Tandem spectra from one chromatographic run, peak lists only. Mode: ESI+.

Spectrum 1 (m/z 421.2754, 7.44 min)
strong (>30%): 155.0112 419.3113
medium (5-30%): 95.0794 98.9860 123.1161 135.1173 140.0626 146.9842 170.1072 184.0739 203.0418 216.1395 221.0568 321.1443 322.1527 331.2297 364.3894 371.2671

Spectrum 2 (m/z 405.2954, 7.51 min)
strong (>30%): 184.0740 264.2666
medium (5-30%): 185.0748 265.2793 403.3235 405.2934
weak (<5%): 95.0886 112.1149 120.0879 125.0025 133.1008 283.2569 291.2520 319.2624 338.0694 403.2122 403.2734 403.4013

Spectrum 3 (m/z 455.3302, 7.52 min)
strong (>30%): 455.3328
medium (5-30%): 119.0862 184.0730 355.3006 452.3131 453.2347
weak (<5%): 109.0995 124.9948 125.0675 135.1205 141.0662 143.1221 189.1177 192.9323 267.2614 401.3261 425.3301 453.4109

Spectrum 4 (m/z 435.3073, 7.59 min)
strong (>30%): 433.3354 435.3115
medium (5-30%): 121.0992 125.0057 147.1182 155.0131 163.0790 193.1489 203.1636 231.1838 284.2474 335.1274 405.2769 414.3625 417.2657 432.3017 433.2413 433.2804

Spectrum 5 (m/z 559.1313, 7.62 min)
strong (>30%): 559.1329
medium (5-30%): 226.0486 556.5137
weak (<5%): 176.9963 184.0732 204.0743 224.0676 227.0363 249.1112 301.0421 356.0689 357.0757 373.0760 387.2720 498.3922 557.3666 557.4170 557.5099

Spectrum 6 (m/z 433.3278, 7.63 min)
strong (>30%): 433.3268
medium (5-30%): 109.1080 119.0925 157.1073 430.4381 431.3059 431.3516
weak (<5%): 181.0892 181.1237 185.0645 262.1360 375.1870 375.2413 389.3058 403.2478 414.4120 415.4137 431.2749

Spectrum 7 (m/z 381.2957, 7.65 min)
strong (>30%): 381.2964
medium (5-30%): 109.1034 143.0814 175.1162 184.0720 366.1345
weak (<5%): 95.0893 109.0723 137.1363 139.1125 149.0165 149.1322 189.1603 211.1582 241.1502 251.2163 253.1918 295.2371

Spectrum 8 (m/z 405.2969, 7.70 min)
strong (>30%): 184.0753 264.2686 405.2942
medium (5-30%): 125.0010 185.0777 360.3246 403.2875 403.3173 403.3937
weak (<5%): 135.1133 173.1394 183.9917 264.2059 265.2743 366.2504 374.2762 374.3201 402.4246

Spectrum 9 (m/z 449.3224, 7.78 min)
strong (>30%): 449.3238
medium (5-30%): 184.0746 347.2715 381.2892 386.3775 418.2564 447.2862 447.3482
weak (<5%): 104.9962 152.0733 317.1921 349.3464 418.2098 428.3784 431.3522 446.4001 447.4418

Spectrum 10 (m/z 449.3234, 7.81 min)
strong (>30%): 447.3432 449.3197
medium (5-30%): 109.1019 145.0981 184.0764 259.2036 375.2083 405.3311 420.3579 431.3537 446.3207 446.4221 447.2541
weak (<5%): 115.0379 151.0725 157.1074 215.1731 388.3039

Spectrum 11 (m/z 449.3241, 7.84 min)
strong (>30%): 447.3427 449.3236
medium (5-30%): 104.1086 135.1215 139.0315 184.0771 187.0594 188.0744 207.0522 249.1754 264.2743 293.0742 335.2495 347.2418 416.2500 431.3993 446.3882 447.2515

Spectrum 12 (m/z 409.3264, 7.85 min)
strong (>30%): 184.0735 264.2675
medium (5-30%): 95.0879 124.9999 185.0797 265.2680 407.3131
weak (<5%): 97.1040 98.0717 98.9899 124.9795 135.0054 161.1321 185.0604 266.2866 279.2315 283.2496 291.2232

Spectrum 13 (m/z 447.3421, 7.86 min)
strong (>30%): 447.3468
medium (5-30%): 120.0844 133.1042 145.0994 147.1165 184.0659 199.1536 221.1045 264.2634 321.1554 392.2856 428.4137 430.3543 444.4598 445.3099 445.3586
weak (<5%): 123.0435 388.3408

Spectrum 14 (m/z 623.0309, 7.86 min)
strong (>30%): 477.9877 540.0060 558.0142 623.0288
medium (5-30%): 184.0743 289.9409 331.9539 351.9412 353.9547 393.9684 395.9649 413.9769 415.9729 455.9816 457.9785 475.9859 539.9020 541.0107

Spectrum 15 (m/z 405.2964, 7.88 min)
strong (>30%): 184.0727 264.2683 405.2949
medium (5-30%): 124.9966 185.0766 265.2720
weak (<5%): 98.9940 109.1064 128.1118 165.0873 171.1176 173.1385 184.0186 264.1980 386.3058 403.2773 403.3055 403.3643

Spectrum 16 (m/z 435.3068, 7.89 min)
strong (>30%): 435.3049
medium (5-30%): 95.0887 97.0668 120.0843 121.0876 126.0305 155.0000 165.1359 166.0867 184.0781 201.0872 244.0880 264.2671 314.2455 339.2876 349.3047 433.2468 433.3269

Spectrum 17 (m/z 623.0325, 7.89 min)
strong (>30%): 477.9868 540.0025 623.0341
medium (5-30%): 287.9488 329.9540 331.9534 333.9433 351.9600 352.9558 393.9726 413.9764 415.9288 415.9717 455.9828 457.9663 475.9922 478.9851 558.0120

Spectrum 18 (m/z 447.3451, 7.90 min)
strong (>30%): 447.3433
medium (5-30%): 95.0885 109.0982 115.0570 135.0758 137.1275 155.0172 179.0719 181.1193 184.0699 307.2141 347.2480 374.4423 428.4041 444.4575 445.2907 445.3530 445.4409

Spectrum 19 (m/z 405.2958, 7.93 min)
strong (>30%): 184.0758 264.2663
medium (5-30%): 124.9991 184.0383 185.0792 265.2683 403.2866 403.3172
weak (<5%): 95.0887 107.0885 116.9721 135.0041 145.1043

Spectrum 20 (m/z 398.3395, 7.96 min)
strong (>30%): 107.0879 135.1217 173.1375 175.1132 177.1602 184.0738 264.2606 347.2943 365.3194 383.3306
medium (5-30%): 95.0911 149.1037 169.1029 193.1981 211.1454 215.1375 383.2738 396.2924

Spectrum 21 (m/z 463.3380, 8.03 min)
strong (>30%): 461.3586 463.3348
medium (5-30%): 109.1032 126.0744 184.0788 185.1369 194.9772 195.0039 197.0752 229.2004 267.1287 311.2931 342.3102 347.2425 430.3914 445.3592 461.2267 461.2558

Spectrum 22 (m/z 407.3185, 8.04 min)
strong (>30%): 184.0733 264.2666
medium (5-30%): 125.0014 184.0258 265.2656
weak (<5%): 95.0858 147.1213 169.0813 185.0744 264.2180 391.3647

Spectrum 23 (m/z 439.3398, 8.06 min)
strong (>30%): 439.3345
medium (5-30%): 109.0940 109.1057 121.1050 123.1105 133.1042 137.1025 149.1306 159.1221 173.1301 184.0392 184.0815 193.1971 235.1670 375.3549 403.3501 404.3450 437.3446

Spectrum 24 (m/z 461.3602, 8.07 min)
strong (>30%): 461.3568
medium (5-30%): 95.0899 109.1029 184.0774 443.4020 458.4702 459.3162 459.3767 459.4183 459.4537
weak (<5%): 135.1226 292.1481 342.3289 412.3261 420.2259 431.3413 442.4337 458.3789

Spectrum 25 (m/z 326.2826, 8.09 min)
strong (>30%): 326.2827
medium (5-30%): 144.0832
weak (<5%): 109.1016 135.1205 152.0651 153.0750 156.0805 184.0752 215.0253 228.0887 233.0371 251.0462 251.1555 264.1991 264.2667 269.0436 285.2607 296.2413

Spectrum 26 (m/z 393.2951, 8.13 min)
strong (>30%): 149.0232 184.0748 393.2934
medium (5-30%): 150.0244 236.2308 264.2683 278.2855 281.1728
weak (<5%): 121.1059 125.0028 136.0858 167.0272 185.0925 205.1960 265.2777 333.3135 346.3051 391.3142

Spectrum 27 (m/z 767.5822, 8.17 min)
strong (>30%): 184.0737 375.3216 377.3010 379.2809 413.2639
medium (5-30%): 189.0157 301.1342 376.3005 376.3262 377.2410 378.3073 414.2646 638.4518
weak (<5%): 185.0827 302.1505 378.2598 380.2894 765.5352

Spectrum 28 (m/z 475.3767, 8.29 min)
strong (>30%): 475.3748
medium (5-30%): 95.0871 105.0763 135.1160 371.3270 473.3866
weak (<5%): 137.0510 165.0946 200.9557 264.2470 398.3355 413.2690 431.3477 457.3903 459.3709 472.4820 473.2797

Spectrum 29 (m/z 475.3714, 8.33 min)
strong (>30%): 475.3770
medium (5-30%): 107.0926 109.1076 209.1143 265.1276 472.4901 473.3554 473.3974 473.4913
weak (<5%): 146.0481

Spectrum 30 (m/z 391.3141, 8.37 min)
strong (>30%): 149.0227 391.3086
medium (5-30%): 95.0554 150.0279 184.0762 184.8876 264.2576 389.3440
weak (<5%): 95.0355 123.1243 130.0713 168.0699 173.0332 184.8541 186.8766 335.3339 389.3131

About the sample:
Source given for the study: animalia
Instrument: maXis
Preparation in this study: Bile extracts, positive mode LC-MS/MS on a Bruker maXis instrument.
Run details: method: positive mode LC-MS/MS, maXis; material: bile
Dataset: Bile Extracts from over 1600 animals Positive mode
